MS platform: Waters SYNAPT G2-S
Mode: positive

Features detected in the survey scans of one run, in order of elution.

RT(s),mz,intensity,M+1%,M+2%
237,188.034,1.9e3,15,-
237,177.163,9.1e2,-,-
237,137.059,7.7e2,-,-
237,507.111,5.9e2,-,-
238,140.107,1.2e3,-,-
238,201.066,1.2e3,-,-
238,178.049,1.1e3,-,-
238,399.124,6.7e2,-,-
239,221.092,1.0e3,14,-
239,245.091,1.0e3,26,-
239,299.054,8.6e2,-,-
239,132.044,7.0e2,-,-
239,177.054,7.0e2,-,-
239,170.059,6.0e2,-,-
240,146.060,1.9e3,10,-
240,323.194,1.3e3,-,-
240,157.075,1.2e3,-,-
240,203.081,1.2e3,-,-
240,158.060,6.5e2,-,-
240,144.250,5.9e2,-,-
240,144.353,5.5e2,-,-
241,503.116,2.8e3,28,-
241,130.065,1.7e3,17,-
241,160.039,1.6e3,16,-
241,263.102,1.2e3,24,-
241,144.364,9.2e2,-,-
241,175.086,7.8e2,-,-
241,346.221,7.2e2,-,-
241,463.992,6.0e2,-,-
241,158.455,5.9e2,-,-
241,144.206,5.5e2,-,-
242,242.069,9.5e2,-,-
242,144.338,9.4e2,-,-
242,244.079,9.0e2,-,-
242,206.117,5.3e2,-,-
244,382.148,1.3e3,-,-
244,332.132,7.1e2,-,-
244,833.244,6.2e2,-,-
245,144.401,8.4e2,-,-
246,156.042,1.1e3,-,-
246,144.379,9.2e2,-,-
246,144.233,6.8e2,-,-
246,505.093,6.2e2,-,-
247,309.177,2.2e3,-,-
247,283.163,1.2e3,-,-
247,267.137,1.1e3,-,-
247,144.358,9.8e2,-,-
247,469.051,7.9e2,-,-
247,186.075,6.5e2,-,-
247,144.447,5.4e2,-,-
248,261.180,2.4e3,16,-
248,227.070,7.5e2,-,-
249,144.392,8.1e2,-,-
249,144.265,5.3e2,-,-
250,102.055,1.6e3,-,-
250,144.422,1.2e3,-,-
250,220.082,7.5e2,-,-
250,135.029,7.0e2,-,-
250,199.075,6.2e2,-,-
250,162.021,6.2e2,-,-
250,144.409,5.9e2,-,-
250,181.064,5.3e2,-,-
251,238.093,1.3e3,-,-
251,144.350,9.3e2,-,-
251,144.387,8.2e2,-,-
251,128.070,8.1e2,-,-
251,505.097,7.2e2,-,-
251,144.374,5.7e2,-,-
252,279.133,2.7e3,24,-
252,256.047,1.0e3,-,-
252,134.059,9.5e2,-,-
252,189.126,6.1e2,-,-
253,144.369,1.0e3,-,-
253,144.382,7.9e2,-,-
253,380.133,6.6e2,-,-
253,210.112,6.5e2,-,-
254,254.149,9.2e2,-,-
254,137.059,8.5e2,-,-
254,136.039,7.8e2,-,-
254,291.136,6.6e2,-,-
254,130.049,5.4e2,-,-
255,240.108,2.0e3,-,-
255,241.086,1.0e3,-,-
255,209.116,9.6e2,-,-
255,199.108,8.9e2,-,-
255,685.199,8.5e2,-,-
255,203.081,7.1e2,-,-
255,149.096,6.9e2,-,-
255,124.076,6.6e2,-,-
255,259.094,6.3e2,-,-
255,222.053,5.7e2,-,-
255,136.075,5.4e2,-,-
255,452.153,5.4e2,-,-
256,171.076,2.7e3,15,8
256,184.096,2.4e3,-,-
256,162.055,2.3e3,17,-
256,350.122,1.9e3,16,-
256,181.061,1.8e3,-,-
256,165.054,1.7e3,14,-
256,378.085,1.6e3,-,-
